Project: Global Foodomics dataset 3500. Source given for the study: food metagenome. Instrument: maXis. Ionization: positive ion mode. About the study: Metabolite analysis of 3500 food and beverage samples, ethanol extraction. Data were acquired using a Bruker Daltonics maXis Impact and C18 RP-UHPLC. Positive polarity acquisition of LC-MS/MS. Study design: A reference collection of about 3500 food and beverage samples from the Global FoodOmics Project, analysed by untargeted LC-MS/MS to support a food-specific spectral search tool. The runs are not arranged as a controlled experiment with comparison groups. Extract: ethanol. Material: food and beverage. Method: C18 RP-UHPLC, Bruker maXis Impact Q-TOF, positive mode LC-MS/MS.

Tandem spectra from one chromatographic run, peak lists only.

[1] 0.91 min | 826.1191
188.069 (27); 189.072 (3); 205.094 (11); 206.096 (2); 622.028 (100); 623.031 (13); 624.028 (2)

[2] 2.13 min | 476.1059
163.037 (100); 164.037 (6); 185.014 (6); 212.037 (5); 257.045 (4); 302.052 (9); 317.083 (26); 338.066 (9); 389.076 (4); 423.055 (6)

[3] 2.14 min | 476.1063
163.037 (100); 164.040 (11); 185.018 (13); 257.045 (5); 261.007 (6); 293.048 (6); 302.054 (5); 317.083 (29); 338.062 (9); 476.105 (5)

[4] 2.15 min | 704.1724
163.037 (13); 248.039 (8); 314.062 (9); 329.060 (9); 338.065 (22); 395.090 (15); 431.090 (28); 476.107 (100); 477.109 (15); 644.007 (11)

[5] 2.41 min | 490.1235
163.036 (100); 164.041 (10); 185.017 (14); 325.089 (7); 331.098 (25)

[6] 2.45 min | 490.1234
163.037 (100); 164.039 (8); 185.017 (12); 219.013 (5); 272.039 (8); 325.088 (5); 331.098 (43); 345.074 (6); 347.074 (6); 490.124 (4)

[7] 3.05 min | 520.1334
193.048 (100); 215.029 (98); 216.034 (12); 257.100 (17); 331.100 (61); 377.086 (10)

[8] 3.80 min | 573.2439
146.058 (12); 160.074 (43); 175.038 (25); 205.130 (20); 207.063 (100); 324.121 (18); 351.106 (15); 366.133 (49); 367.136 (14); 573.245 (93)

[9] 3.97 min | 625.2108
393.969 (3); 413.976 (2); 455.986 (2); 475.993 (3); 477.988 (4); 540.005 (12); 558.015 (4); 622.029 (100); 623.031 (24)

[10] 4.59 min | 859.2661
109.026 (11); 127.037 (49); 145.048 (19); 163.037 (100); 164.041 (10); 247.093 (23); 253.069 (11); 271.079 (20); 433.113 (36); 434.113 (12)

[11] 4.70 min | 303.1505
191.075 (5); 194.114 (3); 198.064 (3); 250.100 (10); 256.101 (10); 265.105 (27); 285.139 (5); 288.146 (14); 294.145 (37); 303.151 (100)

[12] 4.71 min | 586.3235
294.145 (7); 303.151 (100); 304.153 (6); 559.319 (9); 561.336 (21); 571.320 (29); 572.324 (8); 577.319 (9); 577.821 (7); 586.323 (60)

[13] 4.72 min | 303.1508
189.056 (4); 191.073 (5); 198.064 (5); 250.104 (7); 256.101 (16); 265.106 (24); 288.145 (16); 289.149 (4); 294.146 (41); 303.151 (100)

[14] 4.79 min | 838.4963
383.674 (5); 384.176 (2); 708.381 (3); 725.410 (2); 726.413 (1); 793.472 (2); 810.507 (2); 821.474 (4); 822.488 (1); 838.495 (100)

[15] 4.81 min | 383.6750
107.046 (11); 298.130 (8); 313.133 (9); 360.671 (10); 368.669 (12); 369.171 (9); 369.677 (16); 374.670 (50); 375.169 (19); 383.675 (100)

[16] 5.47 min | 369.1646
312.098 (20); 315.086 (15); 327.084 (26); 329.099 (25); 339.085 (16); 340.092 (14); 343.079 (100); 357.096 (31); 358.105 (16); 369.166 (19)

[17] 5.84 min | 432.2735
138.053 (5); 138.089 (7); 154.048 (83); 155.049 (14); 180.059 (5); 188.050 (5); 210.075 (16); 228.084 (100); 229.086 (12); 403.099 (36)

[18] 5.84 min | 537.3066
137.078 (12); 187.110 (13); 281.225 (34); 309.218 (31); 327.231 (100); 328.235 (23); 337.218 (21); 355.225 (95); 356.228 (33); 445.297 (16)

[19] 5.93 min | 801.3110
369.166 (100); 370.169 (21); 371.172 (3); 455.131 (12); 456.134 (3)

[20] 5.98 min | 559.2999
145.027 (13); 177.052 (100); 178.055 (16); 248.127 (50); 249.127 (10); 283.094 (10); 312.180 (21); 383.251 (16); 531.305 (6); 559.301 (48)

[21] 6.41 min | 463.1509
93.069 (43); 98.983 (32); 107.084 (69); 127.014 (19); 135.115 (100); 136.118 (15); 153.028 (14); 181.060 (47); 203.033 (29); 215.032 (59)

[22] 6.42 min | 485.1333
107.044 (8); 148.996 (100); 215.043 (21); 216.048 (16); 248.039 (36); 283.106 (20); 284.111 (33); 316.105 (7); 377.135 (10); 485.134 (31)

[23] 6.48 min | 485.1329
148.996 (100); 176.113 (10); 189.054 (13); 215.042 (18); 216.050 (12); 248.040 (35); 283.106 (25); 284.114 (26); 377.134 (9); 485.135 (30)

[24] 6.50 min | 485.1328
135.115 (20); 148.995 (100); 189.052 (80); 215.042 (21); 245.116 (34); 248.040 (31); 283.104 (33); 284.112 (19); 483.256 (17); 485.129 (24)

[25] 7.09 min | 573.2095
189.054 (1); 274.037 (2); 283.092 (23); 284.096 (5); 301.103 (2); 311.086 (2); 313.103 (22); 314.110 (3); 315.120 (7); 573.210 (100)

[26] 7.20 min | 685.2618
196.012 (7); 214.025 (8); 240.000 (24); 241.004 (7); 297.108 (7); 313.103 (100); 314.110 (13); 514.122 (73); 515.123 (22); 685.260 (62)

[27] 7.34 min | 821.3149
283.093 (8); 302.115 (6); 561.207 (27); 562.212 (15); 821.317 (100)

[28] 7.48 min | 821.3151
283.092 (32); 284.095 (10); 301.103 (8); 302.103 (3); 525.190 (4); 543.200 (36); 544.203 (11); 561.205 (12); 562.210 (3); 821.314 (100)

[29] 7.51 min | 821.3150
283.092 (11); 284.096 (2); 301.103 (8); 525.193 (1); 543.197 (4); 544.204 (2); 561.208 (22); 562.215 (7); 563.212 (2); 821.315 (100)

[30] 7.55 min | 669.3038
185.018 (5); 321.143 (11); 337.141 (25); 355.151 (33); 356.158 (8); 498.164 (50); 499.167 (45); 500.173 (10); 669.304 (100)

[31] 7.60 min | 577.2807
119.049 (7); 163.037 (100); 164.042 (12); 175.035 (5); 189.052 (56); 243.100 (28); 244.105 (7); 261.109 (18); 262.119 (4); 283.088 (4)

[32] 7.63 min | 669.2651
196.012 (7); 214.021 (6); 240.001 (19); 283.092 (98); 284.097 (16); 409.158 (5); 484.113 (53); 485.118 (32); 486.120 (11); 669.266 (100)

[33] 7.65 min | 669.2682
196.010 (6); 214.023 (9); 240.001 (27); 283.092 (100); 284.097 (16); 409.158 (5); 484.113 (65); 485.119 (27); 486.116 (6); 669.267 (77)

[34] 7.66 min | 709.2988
177.123 (16); 184.011 (61); 295.092 (21); 337.140 (54); 338.145 (19); 355.147 (13); 507.269 (38); 508.278 (37); 540.272 (33); 709.300 (100)

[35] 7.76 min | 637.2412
212.042 (86); 244.033 (96); 265.082 (39); 266.089 (72); 267.094 (20); 281.078 (24); 283.093 (20); 435.214 (57); 436.221 (67); 637.242 (100)

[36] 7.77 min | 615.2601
135.115 (7); 153.125 (21); 187.036 (7); 189.052 (27); 201.053 (9); 203.032 (61); 204.036 (8); 243.100 (100); 244.104 (16); 321.146 (7)

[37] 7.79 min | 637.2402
212.042 (96); 244.031 (100); 265.081 (55); 266.090 (94); 267.093 (23); 281.075 (26); 283.093 (31); 435.214 (67); 436.221 (77); 637.245 (85)

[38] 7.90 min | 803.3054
283.091 (24); 284.092 (4); 543.198 (68); 544.201 (17); 545.201 (5); 803.306 (100)

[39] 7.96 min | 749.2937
240.001 (20); 377.135 (62); 378.139 (16); 395.146 (36); 547.265 (16); 548.275 (38); 549.278 (13); 578.154 (100); 579.159 (54); 749.296 (100)

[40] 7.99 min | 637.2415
225.050 (47); 240.000 (22); 241.045 (62); 242.052 (60); 283.092 (89); 284.096 (16); 435.212 (50); 484.111 (58); 485.116 (22); 637.241 (100)

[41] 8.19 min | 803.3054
257.113 (3); 261.110 (3); 265.082 (3); 283.092 (79); 284.095 (11); 525.189 (10); 543.199 (47); 544.202 (20); 545.207 (4); 803.306 (100)

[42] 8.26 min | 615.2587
135.115 (18); 153.125 (31); 189.052 (71); 190.057 (8); 203.032 (100); 204.034 (12); 215.033 (6); 243.100 (31); 244.102 (6); 261.110 (29)

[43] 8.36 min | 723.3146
239.997 (10); 337.141 (21); 369.187 (5); 377.134 (7); 409.164 (16); 538.159 (87); 539.162 (64); 540.169 (16); 561.284 (6); 723.313 (100)

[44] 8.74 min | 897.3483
283.093 (10); 515.203 (37); 516.209 (18); 543.200 (67); 544.205 (19); 695.315 (24); 696.320 (29); 697.332 (12); 728.319 (27); 897.345 (100)

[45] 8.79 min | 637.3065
147.115 (11); 337.020 (40); 393.084 (45); 469.120 (6); 525.179 (40); 526.178 (8); 581.243 (100); 582.249 (27); 583.244 (8); 637.304 (30)

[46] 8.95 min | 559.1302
223.062 (7); 225.052 (5); 226.045 (3); 281.052 (3); 285.010 (3); 300.054 (5); 301.059 (6); 357.059 (4); 559.132 (100)

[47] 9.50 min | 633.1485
225.058 (8); 227.037 (5); 285.010 (5); 301.057 (10); 355.069 (5); 356.072 (9); 357.070 (17); 358.070 (7); 373.102 (7); 633.150 (100)

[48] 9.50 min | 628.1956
223.062 (50); 225.041 (22); 285.008 (32); 299.060 (49); 300.059 (17); 355.069 (100); 356.068 (36); 357.069 (21); 359.029 (25); 371.099 (26)

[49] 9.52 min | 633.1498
73.047 (7); 223.063 (10); 225.060 (9); 287.007 (9); 299.058 (8); 355.070 (7); 356.070 (15); 357.064 (14); 373.097 (7); 633.150 (100)

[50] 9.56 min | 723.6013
148.995 (2); 183.040 (1); 335.257 (1); 595.465 (2); 596.467 (1); 597.486 (1); 599.507 (2); 600.501 (1); 721.480 (1); 723.601 (100)

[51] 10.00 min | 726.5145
148.996 (8); 183.038 (12); 265.248 (8); 335.258 (7); 339.287 (10); 597.480 (9); 599.504 (100); 600.507 (40); 601.512 (12); 723.489 (7)

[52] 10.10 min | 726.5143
135.116 (6); 183.038 (9); 261.220 (9); 265.250 (6); 339.287 (10); 597.477 (6); 599.503 (100); 600.504 (31); 601.511 (14); 723.487 (6)

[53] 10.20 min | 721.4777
148.995 (100); 183.037 (17); 339.288 (13); 573.485 (33); 574.492 (16); 595.470 (62); 596.475 (21); 599.505 (84); 600.507 (24); 721.481 (62)

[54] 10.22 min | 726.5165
95.084 (7); 135.113 (7); 148.997 (12); 261.218 (8); 339.286 (10); 597.486 (8); 599.503 (100); 600.507 (38); 601.518 (17); 723.494 (8)

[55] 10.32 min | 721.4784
148.996 (100); 573.486 (35); 574.488 (14); 575.499 (17); 595.468 (70); 596.474 (29); 597.469 (12); 599.502 (94); 600.507 (29); 721.481 (75)

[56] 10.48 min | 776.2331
223.062 (35); 285.010 (27); 299.060 (43); 355.069 (100); 356.067 (29); 357.062 (28); 359.024 (29); 371.101 (36); 372.100 (16); 429.091 (20)

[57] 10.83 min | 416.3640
123.077 (6); 150.066 (15); 151.073 (100); 152.077 (15); 177.087 (13); 191.104 (14); 416.365 (14)

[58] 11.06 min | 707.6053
705.586 (1); 707.606 (100)

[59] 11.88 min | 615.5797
615.580 (100)

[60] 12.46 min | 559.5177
559.376 (7); 559.421 (5); 559.518 (100)
